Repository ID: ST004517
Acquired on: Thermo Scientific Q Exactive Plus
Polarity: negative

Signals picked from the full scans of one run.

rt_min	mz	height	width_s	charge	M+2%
12.70	425.118	5.3e5	2	1	-
12.70	571.114	4.4e5	3	1	-
12.70	643.427	1.9e5	5	1	-
12.70	526.248	1.2e5	5	-	-
12.71	693.422	4.9e5	3	1	12
12.71	575.109	1.5e5	3	-	-
12.71	461.102	1.4e5	3	-	-
12.71	566.124	1.3e5	3	-	-
12.73	387.179	9.3e5	3	1	-
12.73	498.213	9.2e5	3	1	-
12.73	449.174	8.7e5	3	1	31
12.73	476.193	2.9e5	3	1	-
12.73	660.418	2.8e5	3	1	-
12.73	419.116	2.6e5	3	-	-
12.73	84.008	2.4e5	4	-	-
12.73	349.166	2.1e5	4	-	-
12.73	485.103	2.0e5	3	-	-
12.73	287.223	1.9e5	3	-	-
12.73	271.192	1.9e5	3	-	-
12.73	524.114	1.7e5	3	-	-
12.73	384.276	1.7e5	5	1	-
12.73	426.190	1.5e5	3	-	-
12.73	787.420	1.2e5	4	1	-
12.73	554.125	1.2e5	3	-	-
12.73	283.192	1.0e5	4	-	-
12.74	398.255	6.3e5	2	1	-
12.74	146.939	6.2e5	35	-	-
12.74	511.096	3.2e5	5	-	-
12.74	84.991	2.9e5	20	-	-
12.74	376.234	2.5e5	2	-	-
12.74	534.344	2.1e5	4	1	-
12.74	550.107	2.0e5	3	-	-
12.74	381.226	2.0e5	4	-	-
12.74	129.976	1.5e5	17	-	-
12.74	430.227	1.5e5	3	-	-
12.74	497.103	1.4e5	3	-	-
12.74	102.949	1.3e5	35	-	-
12.74	528.086	1.2e5	3	-	-
12.75	124.002	6.0e5	9	1	-
12.75	293.176	2.3e5	4	1	-
12.75	285.207	1.5e5	6	1	-
12.76	489.131	8.1e5	2	1	-
12.76	549.289	5.5e5	4	1	-
12.76	528.142	2.8e5	2	-	-
12.76	191.008	2.6e5	17	-	-
12.76	168.987	2.6e5	14	-	-
12.76	481.354	2.2e5	3	1	-
12.76	499.310	2.0e5	5	1	-
12.76	506.121	1.8e5	2	-	-
12.76	535.274	1.6e5	5	1	-
12.76	570.097	1.3e5	6	-	-
12.77	545.121	6.1e5	3	1	-
12.77	438.263	3.2e5	3	-	-
12.77	623.326	2.5e5	3	1	-
12.77	537.344	2.1e5	12	-	-
12.77	411.334	2.0e5	2	-	-
12.77	224.093	1.9e5	3	-	-
12.77	527.342	1.1e5	4	1	-
12.77	387.254	1.1e5	3	-	-
12.78	309.207	5.0e5	3	1	-
12.78	265.217	3.7e5	3	1	-
12.78	433.260	3.7e5	3	1	-
12.78	331.192	2.0e5	7	1	-
12.78	829.223	1.8e5	4	1	-
12.78	393.250	1.7e5	3	-	-
12.79	493.317	8.6e5	4	1	-
12.79	635.126	2.0e5	3	-	-
12.79	635.417	1.3e5	3	1	-
12.79	763.150	1.3e5	2	-	-
12.80	407.328	5.7e5	3	1	-
12.80	341.103	3.5e5	3	-	-
12.80	398.255	2.2e5	3	-	-
12.80	215.165	2.0e5	3	-	-
12.80	381.226	2.0e5	3	-	-
12.80	417.265	1.8e5	3	-	-
12.80	541.285	1.4e5	3	-	-
12.81	437.291	3.5e5	6	1	-
12.81	477.322	2.7e5	4	1	-
12.82	467.338	1.5e5	2	1	-
12.83	525.326	1.9e5	5	1	-
12.83	525.115	1.5e5	3	-	-
12.83	634.109	1.1e5	4	-	-
12.84	528.142	7.0e5	2	1	-
12.84	401.266	5.6e5	2	1	-
12.84	506.121	4.3e5	2	1	-
12.84	562.246	2.2e5	3	1	-
12.84	266.104	1.9e5	3	-	-
12.84	430.227	1.7e5	3	-	-
12.84	481.108	1.5e5	5	-	-
12.84	433.296	1.2e5	4	-	-
12.84	269.629	1.1e5	4	2	-
12.84	557.118	1.1e5	2	-	-
12.85	435.275	6.7e5	3	1	-
12.85	575.109	3.1e5	4	1	-
12.85	408.252	2.6e5	3	1	-
12.85	614.119	1.2e5	4	1	-
12.85	389.270	1.2e5	4	-	-
12.86	419.281	1.0e6	2	1	-
12.86	571.114	6.2e5	5	1	-
12.86	459.203	3.1e5	2	1	-
12.86	609.133	2.7e5	3	1	-
12.86	549.116	2.4e5	2	-	-
12.86	482.253	1.8e5	3	1	-
12.86	300.124	1.3e5	2	-	-
12.86	239.166	1.2e5	2	-	-
12.86	588.127	1.0e5	2	-	-
12.87	557.273	1.8e5	4	1	-
12.87	451.307	1.1e5	21	-	-
12.87	699.139	1.1e5	2	-	-
12.87	348.218	1.1e5	2	-	-
12.88	553.143	9.8e5	3	1	-
12.88	592.154	4.0e5	3	1	-
12.88	570.133	2.6e5	3	-	-
12.88	437.350	2.3e5	3	-	-
12.88	875.255	1.6e5	3	-	-
12.88	379.210	1.3e5	3	-	-
12.88	494.254	1.1e5	3	-	-
12.88	506.250	1.0e5	4	-	-
12.88	442.317	9.9e4	3	-	-
12.89	463.112	3.9e5	5	1	-
12.89	155.874	1.4e5	12	-	-
12.89	371.244	1.3e5	2	-	-
12.89	480.341	1.0e5	4	-	-
12.91	495.333	8.6e5	3	1	-
12.91	449.327	8.4e5	3	1	-
12.91	496.274	5.1e5	3	1	-
12.91	467.337	1.8e5	3	1	-
12.91	507.101	1.5e5	6	1	-
12.91	517.315	1.3e5	3	-	-
12.92	539.359	4.8e5	14	1	-
12.92	185.950	2.2e5	23	-	-
12.92	263.165	1.1e5	3	-	-
12.92	243.197	1.0e5	2	-	-
12.93	563.120	5.9e5	3	1	-
12.93	535.310	5.7e5	5	1	-
12.93	505.114	3.4e5	2	-	-
12.93	398.266	1.9e5	2	-	-
12.93	353.234	1.7e5	3	-	-
12.93	401.182	1.2e5	2	-	-
12.93	589.126	1.1e5	3	-	-
12.94	607.332	1.9e5	4	1	-
12.94	258.916	1.7e5	21	-	-
12.95	592.154	7.9e5	3	1	-
12.95	570.133	4.7e5	3	-	-
12.95	635.126	4.2e5	5	1	-
12.95	277.181	1.8e5	3	-	-
12.95	326.903	1.3e5	20	-	-
12.95	192.929	1.3e5	22	-	-
12.95	621.130	1.3e5	3	-	-
12.95	383.328	8.4e5	2	1	-
12.95	345.211	7.0e5	3	1	-
12.95	555.300	2.1e5	4	1	-
12.95	613.128	1.6e5	3	-	-
12.96	419.280	4.7e5	3	1	-
12.96	673.301	1.2e5	4	1	-
12.97	605.313	8.0e5	3	1	-
12.97	482.253	3.7e5	3	1	-
12.97	540.326	3.2e5	5	1	-
12.97	644.324	3.0e5	3	1	13
12.97	639.121	2.4e5	4	1	35
12.97	506.250	1.9e5	4	-	-
12.97	622.303	1.8e5	4	1	-
12.97	637.250	1.6e5	3	1	-
12.97	187.861	1.2e5	4	-	-
12.98	309.207	8.6e5	4	1	-
12.98	375.181	1.4e5	3	-	-
12.98	162.839	1.3e5	4	-	-
12.98	160.842	1.2e5	4	-	-
12.99	489.130	4.1e5	5	-	-
12.99	1145.501	3.8e5	3	1	-
12.99	323.223	3.6e5	5	1	-
12.99	673.145	2.9e5	4	1	-
12.99	951.636	2.8e5	2	-	-
12.99	279.233	2.2e5	5	-	-
12.99	455.242	2.1e5	8	-	-
12.99	285.207	1.8e5	3	-	-
12.99	831.583	1.7e5	3	-	-
12.99	670.141	1.6e5	3	-	-
12.99	513.290	1.6e5	7	1	-
12.99	528.142	1.5e5	4	-	-
12.99	97.439	1.5e5	2	-	-
13.01	454.281	7.1e5	3	1	-
13.01	84.009	6.6e5	8	1	-
13.01	87.178	6.1e5	2	-	-
13.01	537.216	4.5e5	5	1	36
13.01	427.262	4.3e5	3	1	-
13.01	699.138	3.3e5	4	1	-
13.01	571.114	2.8e5	5	-	-
13.01	87.065	2.4e5	3	-	-
13.01	883.554	1.9e5	3	-	-
13.01	447.312	1.9e5	4	-	-
13.01	567.391	1.5e5	7	-	-
13.01	578.218	1.5e5	4	-	-
13.01	718.460	1.3e5	5	1	-
13.01	109.324	1.3e5	3	-	-
13.01	409.296	1.1e5	4	-	-
13.01	930.675	9.9e4	3	-	-
13.01	565.375	9.9e4	34	1	-
13.02	827.665	6.8e5	2	1	-
13.02	498.343	2.7e5	3	-	-
13.02	557.273	2.6e5	4	-	-
13.02	498.283	2.3e5	5	-	-
13.02	609.133	2.2e5	5	-	-
13.02	405.265	2.0e5	3	-	-
13.02	701.469	1.9e5	7	1	-
13.02	576.261	1.6e5	4	1	-
13.02	471.324	1.5e5	3	1	-
13.02	453.322	1.2e5	9	-	-
13.03	656.166	7.4e5	3	1	-
13.03	634.146	3.8e5	3	1	-
13.03	520.365	3.6e5	3	-	-
13.03	523.364	2.6e5	23	1	-
13.03	527.261	2.5e5	5	1	-
13.03	511.309	2.0e5	6	1	-
13.03	677.140	1.3e5	2	-	-
13.03	575.109	1.2e5	6	-	-
13.03	605.203	1.1e5	4	1	33
13.04	469.108	3.2e5	3	-	-
13.04	527.305	3.0e5	9	1	-
13.04	339.254	2.1e5	3	-	-
13.04	703.133	1.5e5	3	-	-
13.05	229.181	1.3e5	4	-	-
13.05	551.127	1.2e5	3	-	-
13.06	538.353	3.8e5	2	-	-
13.06	737.158	1.6e5	4	1	-
13.08	293.212	2.6e5	5	1	-
13.08	313.239	2.4e5	3	-	-
13.08	635.126	1.9e5	6	1	-
13.08	763.173	1.5e5	4	-	-
13.08	371.255	1.4e5	3	-	-
13.08	422.268	1.3e5	3	-	-
13.08	555.300	1.1e6	4	1	4
13.08	553.143	1.1e6	4	1	-
13.08	409.344	7.0e5	3	1	-
13.08	592.154	4.1e5	4	-	-
13.08	229.145	2.6e5	4	-	-
13.08	570.133	2.2e5	4	1	-
13.08	383.242	2.1e5	3	-	-
13.08	400.270	1.8e5	3	-	-
13.08	353.234	1.8e5	3	-	-
13.08	431.316	1.3e5	5	1	-
13.08	467.337	1.3e5	4	-	-
13.08	269.212	1.0e5	5	-	-
13.10	433.296	2.7e5	4	1	-
13.10	313.079	2.2e5	3	-	-
13.10	363.254	1.1e5	4	-	-
13.10	933.242	9.9e4	2	-	-
13.11	435.275	9.3e5	3	1	-
13.11	681.168	6.7e5	3	1	-
13.11	476.278	3.6e5	4	1	-
13.11	720.179	3.0e5	4	1	-
13.11	419.280	2.8e5	3	-	-
13.11	698.157	1.9e5	4	-	-
13.11	519.130	1.8e5	2	-	-
13.11	515.305	1.3e5	4	1	-
13.11	389.270	1.3e5	3	-	-
13.11	639.121	1.0e5	5	-	-
13.12	572.131	7.8e5	2	1	-
13.12	550.111	5.0e5	2	-	-
13.12	457.281	3.0e5	3	1	-
13.12	185.950	2.3e5	32	-	-
13.12	258.916	1.7e5	32	-	-
13.12	444.333	1.6e5	3	-	-
13.12	326.903	1.3e5	32	-	-
13.14	577.135	1.6e5	2	-	-
13.15	229.181	2.6e5	3	-	-
13.15	337.239	2.3e5	5	1	-
13.15	443.349	2.1e5	3	-	-
13.15	699.138	1.7e5	6	1	-
13.16	656.166	5.3e5	5	1	-
13.16	483.269	4.5e5	3	1	-
13.16	422.268	4.5e5	4	1	-
13.16	575.120	2.9e5	3	-	-
13.16	634.146	2.6e5	4	-	-
13.16	522.280	1.7e5	3	-	-
13.16	433.332	1.6e5	6	1	-
13.16	392.263	1.5e5	3	1	-
13.16	478.277	1.0e5	3	1	-
13.16	577.375	1.0e5	6	-	-
13.16	515.206	9.9e4	3	-	-
13.18	452.278	1.0e6	3	1	-
13.19	447.312	2.3e5	5	1	-
13.19	333.135	1.9e5	5	1	-
13.19	372.146	1.0e5	6	-	-
13.20	614.123	5.4e5	3	-	-
13.20	433.281	2.2e5	3	-	-
13.20	540.330	1.5e5	4	-	-
13.20	277.145	1.3e5	5	-	-
13.20	763.172	1.3e5	5	1	-
13.21	479.338	4.5e5	9	1	-
13.21	464.160	4.5e5	4	1	-
13.21	520.364	4.4e5	4	1	7
13.21	415.210	2.3e5	2	-	-
13.21	425.149	2.3e5	4	-	-
13.21	809.216	2.0e5	3	-	-
13.21	361.133	1.7e5	3	-	-
13.21	407.139	1.3e5	4	-	-
13.21	498.343	1.1e5	5	1	-
13.21	379.144	9.9e4	4	-	-
13.22	681.168	1.1e6	4	1	-
13.22	517.315	5.9e5	4	1	-
13.22	534.344	4.9e5	3	1	-
13.22	720.178	4.3e5	5	1	-
13.22	698.158	2.2e5	5	1	-
13.22	556.325	1.6e5	4	1	-
13.22	585.302	1.1e5	4	1	-
13.24	419.280	3.8e5	3	1	-
13.24	378.232	1.4e5	5	-	-
13.24	491.338	1.1e5	4	-	-
13.25	527.305	6.8e5	9	1	-
13.25	678.135	5.0e5	2	-	-
13.25	756.576	4.8e5	2	2	-
13.25	363.215	3.9e5	3	1	-
13.25	80.012	2.6e5	5	-	-
13.25	573.379	2.2e5	3	1	-
13.25	577.374	1.2e5	4	1	-
13.25	729.132	1.1e5	2	-	-
13.25	367.192	1.0e5	2	-	-
13.25	253.937	1.0e5	32	-	-
13.27	297.153	9.0e5	8	1	5
13.27	191.008	6.7e5	6	1	-
13.27	323.223	4.0e5	5	1	-
13.27	168.987	2.5e5	9	-	-
13.27	129.976	1.7e5	12	-	-
13.27	314.234	1.6e5	3	-	-
13.27	192.929	1.5e5	33	-	-
13.27	298.006	1.2e5	22	-	-
13.28	745.180	5.1e5	5	1	-
13.28	603.278	5.0e5	4	1	-
13.28	784.214	3.1e5	5	1	-
13.28	550.111	1.5e5	5	-	-
13.28	762.192	1.3e5	5	1	-
13.29	759.533	1.7e5	8	1	-
13.29	538.179	1.3e5	3	-	-
13.30	764.191	5.4e5	3	1	-
13.30	520.266	4.1e5	4	1	-
13.30	742.148	2.9e5	3	-	-
13.30	497.295	2.0e5	7	1	-
13.30	559.277	1.8e5	4	1	-
13.30	490.317	1.7e5	3	1	-
13.30	212.937	1.4e5	31	-	-
13.30	173.926	1.3e5	32	-	-
13.30	444.312	1.1e5	3	-	-
13.32	271.228	1.1e6	3	1	-
13.32	572.131	2.2e5	6	1	-
13.33	614.123	7.0e5	4	1	-
13.33	809.216	2.6e5	6	1	-
13.33	848.253	1.4e5	6	1	-
13.33	514.278	9.9e4	3	1	-
13.34	358.260	4.3e5	3	1	-
13.34	291.197	2.8e5	3	-	-
13.34	465.322	1.9e5	3	1	-
13.34	587.104	1.4e5	4	-	-
13.34	447.162	1.1e5	3	-	-
13.35	363.215	5.5e5	3	1	-
13.35	789.193	3.8e5	3	1	-
13.35	845.243	2.8e5	3	1	-
13.35	828.205	2.2e5	3	1	-
13.35	806.183	1.3e5	3	-	-
13.35	267.197	1.3e5	3	-	-
13.35	431.203	1.1e5	3	-	-
13.37	496.268	3.6e5	4	-	-
13.38	378.232	8.0e5	5	1	-
13.38	520.364	1.8e5	3	1	-
13.38	678.135	8.7e5	4	1	3
13.38	311.223	2.4e5	3	1	-
13.38	84.008	2.2e5	21	-	-
13.38	571.139	1.5e5	2	-	-
13.38	651.116	1.4e5	4	1	-
13.38	588.130	1.0e5	2	-	-
13.39	581.014	1.6e5	3	-	-
13.39	853.232	1.6e5	3	1	-
13.39	565.272	1.3e5	4	1	-
13.39	491.338	1.3e5	5	1	-
13.39	729.132	1.2e5	4	1	-
13.39	583.011	1.0e5	3	-	-
13.40	497.284	5.4e5	4	1	5
13.40	221.155	3.1e5	3	-	-
13.40	536.296	2.6e5	4	-	-
13.40	411.359	2.4e5	3	1	-
13.40	873.256	1.5e5	6	-	-
13.40	492.293	1.1e5	4	1	-
13.42	439.247	5.4e5	5	1	-
13.42	399.286	2.0e5	3	1	-
13.42	285.207	1.0e5	3	-	-
13.43	742.148	5.3e5	5	1	-
13.43	405.226	3.2e5	3	1	-
13.43	937.272	1.0e5	5	1	-
13.44	635.152	7.5e5	3	-	-
13.44	674.163	3.2e5	3	-	-
13.44	345.243	1.8e5	3	1	-
13.44	652.142	1.5e5	3	-	-
13.44	715.129	1.1e5	5	-	-
13.45	621.125	6.2e5	2	1	-
13.45	1197.276	4.0e5	2	1	-
13.45	485.116	1.9e5	4	1	-
13.45	389.197	1.9e5	2	-	-
13.45	259.192	1.8e5	2	-	-
13.45	645.026	1.3e5	2	-	-
13.45	611.096	9.9e4	3	-	-
